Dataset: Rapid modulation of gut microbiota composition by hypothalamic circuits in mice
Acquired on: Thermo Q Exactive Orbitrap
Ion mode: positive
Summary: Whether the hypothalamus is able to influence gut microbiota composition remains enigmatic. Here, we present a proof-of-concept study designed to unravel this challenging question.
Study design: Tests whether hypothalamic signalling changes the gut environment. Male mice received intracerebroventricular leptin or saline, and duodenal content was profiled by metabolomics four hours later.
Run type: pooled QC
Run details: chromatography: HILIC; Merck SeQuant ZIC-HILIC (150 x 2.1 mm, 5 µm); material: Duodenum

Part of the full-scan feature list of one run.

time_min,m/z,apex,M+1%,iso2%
32.01,60.0811,3.8e5,-,-
32.01,110.0600,4.9e4,-,-
32.06,83.0806,1.8e5,-,-
32.11,74.0603,1.7e5,-,-
32.17,114.0707,6.5e4,-,-
32.22,130.1590,1.1e6,-,-
32.33,137.0458,8.7e5,-,-
32.33,94.0525,4.3e5,-,-
32.33,83.0645,1.1e5,-,-
32.33,123.0996,4.0e4,-,-
32.38,82.0527,7.3e4,-,-
32.54,116.0706,1.8e6,-,-
32.54,130.1590,1.5e6,-,-
32.54,146.9803,1.4e6,-,-
32.54,82.0481,7.2e5,-,-
32.54,94.0525,4.3e5,-,-
32.54,123.0995,4.4e4,-,-
32.60,83.0795,7.5e4,-,-
32.71,108.0682,5.9e5,-,-
32.71,84.0574,5.2e5,-,-
32.81,83.0396,1.2e5,-,-
